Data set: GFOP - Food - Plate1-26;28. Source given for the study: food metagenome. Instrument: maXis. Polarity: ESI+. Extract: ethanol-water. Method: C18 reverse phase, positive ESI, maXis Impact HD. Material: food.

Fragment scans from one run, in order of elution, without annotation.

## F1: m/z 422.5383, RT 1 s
**Medium [5–25 %]** 116.986 / 328.997
**Strong [25–60 %]** 167.021
**Very strong [> 60 %]** 131.000 / 149.012

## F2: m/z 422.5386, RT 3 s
**Medium [5–25 %]** 331.955 / 415.983
**Strong [25–60 %]** 112.989 / 131.001 / 167.025
**Very strong [> 60 %]** 149.013

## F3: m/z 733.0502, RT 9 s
**Medium [5–25 %]** 115.037 / 149.011 / 167.021 / 386.024 / 397.033 / 602.023 / 621.953 / 623.039 / 624.036
**Strong [25–60 %]** 131.001 / 377.014 / 644.010
**Very strong [> 60 %]** 622.027

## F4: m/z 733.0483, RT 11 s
**Medium [5–25 %]** 115.035 / 167.024 / 386.018 / 602.021 / 623.027 / 641.007 / 645.010
**Strong [25–60 %]** 131.001 / 149.011 / 377.016 / 644.011
**Very strong [> 60 %]** 622.030

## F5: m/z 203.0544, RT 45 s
**Weak [≤ 5 %]** 97.029 / 111.042 / 139.038 / 148.038 / 163.046 / 173.069 / 177.064
**Medium [5–25 %]** 125.023 / 134.045 / 191.076
**Strong [25–60 %]** 162.042
**Very strong [> 60 %]** 190.073

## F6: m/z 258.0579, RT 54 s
**Weak [≤ 5 %]** 69.034 / 98.976 / 137.057 / 150.078
**Medium [5–25 %]** 107.049 / 135.029 / 153.043 / 256.086
**Very strong [> 60 %]** 152.056

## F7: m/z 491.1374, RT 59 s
**Weak [≤ 5 %]** 125.060 / 259.068
**Medium [5–25 %]** 153.054 / 258.066
**Very strong [> 60 %]** 257.063

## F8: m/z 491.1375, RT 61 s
**Weak [≤ 5 %]** 125.060 / 259.069
**Medium [5–25 %]** 153.054 / 258.065
**Very strong [> 60 %]** 257.063

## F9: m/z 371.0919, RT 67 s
**Medium [5–25 %]** 141.012 / 143.069 / 145.035 / 146.023 / 154.038 / 155.028 / 192.054 / 196.032 / 204.043 / 208.024 / 217.033 / 219.021 / 238.093 / 240.039 / 254.057 / 257.062
**Strong [25–60 %]** 125.061 / 158.080 / 164.056 / 181.025 / 182.017
**Very strong [> 60 %]** 153.054

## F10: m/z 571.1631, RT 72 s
**Weak [≤ 5 %]** 153.054 / 229.040 / 247.049 / 254.057 / 338.094
**Medium [5–25 %]** 258.067 / 337.095
**Very strong [> 60 %]** 257.062

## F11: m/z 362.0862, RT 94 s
**Medium [5–25 %]** 172.023 / 180.015
**Strong [25–60 %]** 99.043 / 141.012 / 146.022 / 154.038 / 155.028 / 158.021 / 167.026 / 173.010 / 182.014 / 182.997 / 191.021 / 194.016 / 201.008 / 219.017 / 231.034 / 263.006
**Very strong [> 60 %]** 145.033 / 181.025 / 195.041 / 217.019

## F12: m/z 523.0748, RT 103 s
**Medium [5–25 %]** 116.963 / 130.083 / 137.058 / 172.990 / 175.003 / 188.983 / 193.011 / 235.022 / 257.062 / 288.106 / 288.998 / 289.091 / 289.168 / 301.074
**Strong [25–60 %]** 152.056 / 201.020 / 245.009 / 262.012 / 307.012
**Very strong [> 60 %]** 173.997 / 192.007 / 217.016

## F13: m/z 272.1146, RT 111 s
**Medium [5–25 %]** 93.032 / 94.040 / 110.038 / 111.045 / 122.037 / 123.046 / 125.061 / 138.062 / 151.039 / 153.052 / 166.065 / 181.019 / 201.008 / 225.002 / 231.023 / 243.022 / 261.033 / 262.038 / 267.048
**Strong [25–60 %]** 249.034
**Very strong [> 60 %]** 136.061 / 137.059

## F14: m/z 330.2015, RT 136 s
**Weak [≤ 5 %]** 99.045 / 127.039 / 169.057 / 173.082 / 178.069 / 215.061 / 238.114 / 285.167
**Medium [5–25 %]** 150.063
**Strong [25–60 %]** 105.034 / 284.161
**Very strong [> 60 %]** 149.059

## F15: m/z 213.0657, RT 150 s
**Weak [≤ 5 %]** 84.960
**Medium [5–25 %]** 141.054 / 168.064 / 169.069
**Strong [25–60 %]** 195.057
**Very strong [> 60 %]** 140.049 / 167.061 / 213.068

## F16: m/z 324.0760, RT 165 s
**Medium [5–25 %]** 93.034 / 132.025 / 152.044 / 154.058 / 175.037 / 175.978 / 190.040 / 203.080 / 209.013 / 213.004 / 217.097 / 227.022 / 231.016 / 259.110 / 277.117
**Strong [25–60 %]** 125.059 / 193.988 / 199.043 / 245.032
**Very strong [> 60 %]** 153.054 / 211.999 / 230.009

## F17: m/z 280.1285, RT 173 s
**Medium [5–25 %]** 115.053 / 123.043 / 131.048 / 137.059 / 143.050 / 151.075 / 153.055 / 160.048 / 160.077 / 161.063 / 171.044 / 175.074 / 188.068 / 189.069 / 204.072 / 217.098 / 221.088 / 262.121
**Strong [25–60 %]** 117.069 / 145.065 / 203.070
**Very strong [> 60 %]** 220.098

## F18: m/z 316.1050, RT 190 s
**Weak [≤ 5 %]** 135.024 / 162.043 / 165.058 / 211.072 / 222.083 / 224.099 / 227.172 / 271.031
**Medium [5–25 %]** 93.034 / 107.049 / 109.066 / 137.058 / 150.063 / 153.051 / 271.075 / 286.109 / 299.087
**Strong [25–60 %]** 105.034 / 164.057 / 210.063
**Very strong [> 60 %]** 149.059

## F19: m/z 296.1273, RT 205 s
**Weak [≤ 5 %]** 107.050 / 178.099
**Medium [5–25 %]** 130.065 / 137.036 / 138.062 / 158.060 / 160.072 / 206.090 / 296.126
**Very strong [> 60 %]** 137.059 / 159.067

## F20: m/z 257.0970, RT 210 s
**Weak [≤ 5 %]** 102.092 / 110.975 / 155.059 / 168.065 / 182.085 / 185.072 / 212.086
**Medium [5–25 %]** 98.975 / 107.049 / 156.080 / 166.066 / 170.079 / 194.080 / 230.100 / 239.082 / 257.093
**Strong [25–60 %]** 183.092 / 184.077 / 193.075 / 211.087
**Very strong [> 60 %]** 169.075 / 229.097

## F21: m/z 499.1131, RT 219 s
**Weak [≤ 5 %]** 108.052
**Medium [5–25 %]** 185.040 / 230.071 / 391.120 / 497.164
**Strong [25–60 %]** 107.049
**Very strong [> 60 %]** 229.068

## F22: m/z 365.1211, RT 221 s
**Weak [≤ 5 %]** 147.043 / 149.058 / 153.057 / 175.066 / 177.059 / 184.077 / 190.092 / 191.081 / 201.081 / 213.070 / 216.104 / 232.086 / 241.082 / 247.056 / 263.101 / 291.056 / 319.068
**Medium [5–25 %]** 107.050 / 137.057 / 262.107
**Very strong [> 60 %]** 365.121

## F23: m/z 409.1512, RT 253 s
**Weak [≤ 5 %]** 171.045 / 191.035 / 209.044 / 261.093 / 289.083 / 319.089 / 337.087 / 377.107
**Medium [5–25 %]** 107.050 / 136.060 / 138.063 / 147.042 / 163.037 / 181.049 / 187.040 / 215.034 / 258.076 / 273.096 / 307.095 / 336.091
**Very strong [> 60 %]** 137.053 / 335.091

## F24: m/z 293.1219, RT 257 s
**Medium [5–25 %]** 107.050 / 122.037 / 160.991 / 177.051 / 178.997 / 197.013 / 211.021 / 212.002 / 212.028 / 213.043 / 215.022 / 216.026 / 223.062 / 229.032 / 237.035 / 256.048 / 257.065 / 260.059 / 276.024 / 276.089 / 291.049
**Very strong [> 60 %]** 137.058

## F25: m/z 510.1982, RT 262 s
**Medium [5–25 %]** 107.050 / 147.046 / 148.060 / 151.036 / 153.054 / 167.061 / 177.054 / 243.106 / 273.113 / 404.157 / 464.166 / 508.223
**Strong [25–60 %]** 185.070 / 195.053 / 272.115 / 379.165 / 510.200
**Very strong [> 60 %]** 136.061 / 137.058 / 213.065 / 242.104 / 378.158

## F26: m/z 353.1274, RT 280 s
**Weak [≤ 5 %]** 185.057
**Medium [5–25 %]** 137.061 / 191.028 / 236.067 / 247.060 / 308.103 / 336.111
**Very strong [> 60 %]** 353.127

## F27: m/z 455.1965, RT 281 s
**Weak [≤ 5 %]** 144.079 / 151.074 / 270.114 / 294.113 / 318.112 / 333.137 / 346.109 / 373.135 / 380.142 / 390.133 / 395.169 / 404.149 / 419.177
**Medium [5–25 %]** 361.134 / 362.140 / 363.112 / 389.128 / 394.162
**Strong [25–60 %]** 379.139 / 393.160 / 455.196
**Very strong [> 60 %]** 378.137

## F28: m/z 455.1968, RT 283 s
**Weak [≤ 5 %]** 137.060 / 144.079 / 151.040 / 269.108 / 270.114 / 276.105 / 294.112 / 346.105 / 362.137 / 390.131 / 395.172 / 404.152 / 419.174
**Medium [5–25 %]** 361.134 / 363.116 / 379.139 / 380.143 / 389.129 / 394.162
**Strong [25–60 %]** 393.160 / 455.196
**Very strong [> 60 %]** 378.136

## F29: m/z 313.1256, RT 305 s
**Weak [≤ 5 %]** 137.055 / 151.036 / 163.036 / 186.054 / 186.078 / 224.070 / 225.071 / 253.050 / 267.083
**Medium [5–25 %]** 131.086 / 147.046 / 150.063 / 167.059 / 213.067 / 239.084 / 285.091 / 297.038
**Strong [25–60 %]** 105.033 / 185.071
**Very strong [> 60 %]** 149.059 / 313.126

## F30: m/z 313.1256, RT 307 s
**Weak [≤ 5 %]** 151.044 / 187.038 / 199.079 / 239.084 / 255.029 / 255.067 / 269.041 / 270.050
**Medium [5–25 %]** 107.047 / 131.049 / 147.043 / 149.014 / 150.064 / 163.039 / 253.051 / 268.092 / 273.038 / 313.125
**Strong [25–60 %]** 105.033 / 297.038
**Very strong [> 60 %]** 149.060

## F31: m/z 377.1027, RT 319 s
**Weak [≤ 5 %]** 107.046
**Medium [5–25 %]** 119.051 / 137.057 / 147.043 / 259.091 / 281.082 / 284.061 / 357.060 / 358.058 / 375.078
**Very strong [> 60 %]** 283.060 / 377.103

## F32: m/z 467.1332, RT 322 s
**Weak [≤ 5 %]** 137.059 / 271.056 / 272.055 / 299.057 / 313.061 / 327.042 / 345.083 / 376.092 / 406.105 / 407.120 / 421.089 / 422.096 / 433.100 / 434.097 / 437.087 / 451.097 / 464.146
**Medium [5–25 %]** 147.042 / 344.084 / 452.108
**Very strong [> 60 %]** 343.081 / 467.135

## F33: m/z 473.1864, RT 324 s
**Weak [≤ 5 %]** 105.046 / 147.045 / 151.038 / 151.073 / 152.073 / 175.076 / 335.115 / 336.119 / 339.137 / 353.123 / 355.086 / 368.086 / 369.138 / 416.085
**Medium [5–25 %]** 107.049 / 137.059 / 338.138 / 352.119
**Strong [25–60 %]** 337.134 / 368.148 / 473.186
**Very strong [> 60 %]** 367.143

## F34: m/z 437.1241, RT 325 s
**Medium [5–25 %]** 137.059 / 147.041 / 177.053 / 241.050 / 243.064 / 267.067 / 271.059 / 298.046 / 301.073 / 314.073 / 349.078 / 360.062 / 361.081 / 376.094 / 394.094 / 404.112 / 419.150 / 421.088 / 422.091 / 435.110
**Very strong [> 60 %]** 313.072 / 437.124

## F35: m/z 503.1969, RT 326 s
**Weak [≤ 5 %]** 121.068 / 287.050 / 301.072 / 501.135
**Medium [5–25 %]** 138.063 / 147.045 / 243.061 / 369.154
**Strong [25–60 %]** 368.148 / 503.198
**Very strong [> 60 %]** 137.060 / 367.145

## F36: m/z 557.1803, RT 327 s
**Weak [≤ 5 %]** 320.086
**Medium [5–25 %]** 107.049 / 137.061 / 148.048 / 176.042 / 177.051 / 243.066 / 267.062 / 273.092 / 274.097 / 277.084 / 278.091 / 279.103 / 301.084 / 302.087 / 348.093 / 367.136
**Strong [25–60 %]** 291.102 / 319.096
**Very strong [> 60 %]** 147.043 / 175.038 / 347.092

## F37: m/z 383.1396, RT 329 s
**Medium [5–25 %]** 206.058 / 231.091 / 232.096 / 235.056 / 250.093 / 251.057 / 251.092 / 260.091 / 261.094 / 266.082 / 291.095 / 323.124 / 350.099 / 355.142 / 368.118
**Very strong [> 60 %]** 234.055 / 259.088 / 383.139

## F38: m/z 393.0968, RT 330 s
**Weak [≤ 5 %]** 226.032 / 258.052 / 301.052 / 305.081 / 318.049 / 321.076 / 332.067 / 362.071 / 377.069
**Medium [5–25 %]** 226.062 / 242.051 / 254.058 / 255.060 / 269.042 / 270.052 / 333.077 / 350.080 / 361.072 / 378.074 / 379.074
**Very strong [> 60 %]** 241.050 / 393.097

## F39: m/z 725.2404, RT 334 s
**Weak [≤ 5 %]** 364.128 / 365.137 / 375.086
**Medium [5–25 %]** 147.044 / 244.069 / 363.124
**Very strong [> 60 %]** 243.065

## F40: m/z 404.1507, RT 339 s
**Weak [≤ 5 %]** 237.051 / 404.147
**Medium [5–25 %]** 122.033 / 133.063 / 138.064 / 201.055 / 244.067 / 313.068
**Strong [25–60 %]** 144.044 / 147.043 / 151.039 / 268.098
**Very strong [> 60 %]** 137.059 / 243.064

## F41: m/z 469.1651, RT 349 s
**Weak [≤ 5 %]** 133.063 / 245.072
**Medium [5–25 %]** 107.048 / 147.043 / 201.054 / 225.055 / 244.068
**Very strong [> 60 %]** 243.065

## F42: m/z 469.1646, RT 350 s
**Weak [≤ 5 %]** 133.063 / 141.016 / 225.056 / 245.071 / 257.080
**Medium [5–25 %]** 107.049 / 147.043 / 201.054 / 244.069
**Very strong [> 60 %]** 243.065

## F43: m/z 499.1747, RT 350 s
**Weak [≤ 5 %]** 107.049 / 133.065 / 245.075
**Medium [5–25 %]** 137.059 / 147.044 / 201.054 / 244.069
**Very strong [> 60 %]** 243.065

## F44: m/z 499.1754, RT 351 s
**Medium [5–25 %]** 137.059 / 147.043 / 201.054 / 244.069
**Very strong [> 60 %]** 243.065

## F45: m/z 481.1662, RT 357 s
**Weak [≤ 5 %]** 151.037 / 173.061 / 217.051 / 243.064 / 297.077 / 311.088 / 358.097 / 465.110
**Medium [5–25 %]** 107.049 / 137.059 / 148.048 / 189.053 / 215.031 / 225.090 / 241.054 / 257.077 / 357.098 / 361.108 / 435.108
**Strong [25–60 %]** 336.095
**Very strong [> 60 %]** 147.044 / 335.093

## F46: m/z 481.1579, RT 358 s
**Weak [≤ 5 %]** 137.058 / 191.038 / 265.087 / 296.071 / 419.125 / 447.112
**Medium [5–25 %]** 148.046 / 173.058 / 189.051 / 215.034 / 225.090 / 293.082 / 336.092 / 337.096 / 358.105 / 361.105 / 436.110 / 466.123
**Strong [25–60 %]** 357.097 / 435.108
**Very strong [> 60 %]** 147.043 / 335.092

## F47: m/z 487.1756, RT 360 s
**Weak [≤ 5 %]** 199.080 / 261.060 / 267.062 / 308.101 / 485.312
**Medium [5–25 %]** 107.047 / 119.047 / 137.060 / 148.046 / 259.083 / 291.100 / 323.129 / 383.137
**Very strong [> 60 %]** 147.043

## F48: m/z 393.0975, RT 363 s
**Weak [≤ 5 %]** 226.024 / 227.066 / 243.055 / 258.056 / 333.072 / 362.080 / 379.079
**Medium [5–25 %]** 226.062 / 242.053 / 255.061 / 269.042 / 270.051 / 361.069 / 378.073
**Strong [25–60 %]** 254.057
**Very strong [> 60 %]** 241.049 / 393.097

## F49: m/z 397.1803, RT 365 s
**Weak [≤ 5 %]** 105.069 / 225.087 / 245.093 / 301.087 / 331.185
**Medium [5–25 %]** 108.054 / 133.064 / 137.059 / 145.064 / 157.064 / 181.066 / 200.078 / 303.138 / 395.102
**Very strong [> 60 %]** 107.049 / 199.076

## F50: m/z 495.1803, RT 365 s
**Weak [≤ 5 %]** 105.072 / 189.055 / 201.054
**Medium [5–25 %]** 134.068 / 147.043 / 244.070
**Strong [25–60 %]** 133.065
**Very strong [> 60 %]** 243.065

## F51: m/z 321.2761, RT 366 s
**Weak [≤ 5 %]** 121.104 / 127.072 / 139.070 / 142.997
**Medium [5–25 %]** 210.154 / 321.277
**Very strong [> 60 %]** 209.150

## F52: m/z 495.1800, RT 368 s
**Weak [≤ 5 %]** 134.069 / 145.064
**Medium [5–25 %]** 147.045 / 201.055 / 244.068
**Strong [25–60 %]** 133.065
**Very strong [> 60 %]** 243.065

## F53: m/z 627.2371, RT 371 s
**Weak [≤ 5 %]** 241.050 / 335.091 / 337.104 / 428.164
**Medium [5–25 %]** 107.049 / 133.063 / 145.067 / 147.043 / 244.069 / 267.100 / 309.112 / 321.112 / 415.153 / 427.159 / 479.995 / 521.196 / 522.195 / 542.011 / 623.014 / 625.033
**Very strong [> 60 %]** 243.066 / 624.035

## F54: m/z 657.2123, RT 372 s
**Medium [5–25 %]** 107.048 / 133.065 / 137.058 / 148.046 / 151.075 / 159.082 / 189.055 / 215.032 / 263.107 / 264.108 / 295.129 / 336.097 / 337.104 / 343.219 / 349.105 / 371.120 / 387.118 / 388.125 / 399.122
**Strong [25–60 %]** 243.066
**Very strong [> 60 %]** 147.043 / 335.091

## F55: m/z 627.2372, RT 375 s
**Weak [≤ 5 %]** 159.077 / 201.056 / 267.098 / 321.109 / 416.155 / 522.203 / 541.012 / 623.030
**Medium [5–25 %]** 107.049 / 133.066 / 147.044 / 244.066 / 269.081 / 309.112 / 335.095 / 415.154 / 427.158 / 521.196 / 542.010 / 625.036
**Very strong [> 60 %]** 243.064 / 624.032

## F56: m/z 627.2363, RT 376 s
**Weak [≤ 5 %]** 137.060 / 267.107 / 477.984 / 541.007 / 622.034 / 625.179
**Medium [5–25 %]** 107.048 / 133.064 / 151.076 / 159.082 / 244.072 / 335.091 / 337.108 / 415.161 / 427.149 / 521.194 / 542.008 / 623.038 / 625.034
**Strong [25–60 %]** 147.044 / 243.066
**Very strong [> 60 %]** 624.033

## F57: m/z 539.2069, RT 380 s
**Weak [≤ 5 %]** 131.048 / 184.075 / 189.054 / 225.057 / 225.092 / 245.073 / 251.106
**Medium [5–25 %]** 107.048 / 123.041 / 133.062 / 147.044 / 150.063 / 151.074 / 152.077 / 178.093 / 199.073 / 201.053 / 244.069 / 387.123
**Strong [25–60 %]** 149.059
**Very strong [> 60 %]** 177.090 / 243.065

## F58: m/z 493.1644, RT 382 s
**Weak [≤ 5 %]** 131.047 / 145.064 / 201.056 / 217.054 / 231.062 / 359.125 / 373.111
**Medium [5–25 %]** 107.047 / 133.065 / 137.058 / 157.065 / 173.061 / 189.052 / 199.075 / 225.054 / 244.068 / 251.106 / 361.109 / 388.127
**Strong [25–60 %]** 147.043 / 387.121
**Very strong [> 60 %]** 243.065

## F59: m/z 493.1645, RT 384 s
**Weak [≤ 5 %]** 200.081 / 202.059 / 219.064 / 237.083 / 373.109
**Medium [5–25 %]** 107.049 / 133.062 / 157.068 / 173.059 / 189.053 / 201.055 / 225.054 / 244.068 / 251.107 / 305.113 / 359.131 / 361.110 / 388.128
**Strong [25–60 %]** 147.044 / 199.075 / 387.123
**Very strong [> 60 %]** 243.065

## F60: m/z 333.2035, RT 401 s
**Weak [≤ 5 %]** 149.031
**Medium [5–25 %]** 95.085 / 149.011 / 150.063 / 154.016 / 289.213
**Strong [25–60 %]** 105.033
**Very strong [> 60 %]** 149.060

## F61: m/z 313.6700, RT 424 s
**Medium [5–25 %]** 119.087 / 149.009 / 150.062 / 184.074 / 253.216
**Strong [25–60 %]** 105.034
**Very strong [> 60 %]** 149.059

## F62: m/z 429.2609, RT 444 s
**Weak [≤ 5 %]** 121.101 / 133.103 / 149.133 / 203.109 / 215.107 / 320.198 / 371.183 / 371.205 / 379.220 / 412.249
**Medium [5–25 %]** 131.050 / 176.078 / 187.074 / 201.091 / 319.194 / 338.208 / 353.217 / 355.180 / 355.213 / 411.251
**Strong [25–60 %]** 175.075
**Very strong [> 60 %]** 337.204

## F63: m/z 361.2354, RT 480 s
**Medium [5–25 %]** 163.076 / 164.078
**Very strong [> 60 %]** 361.235
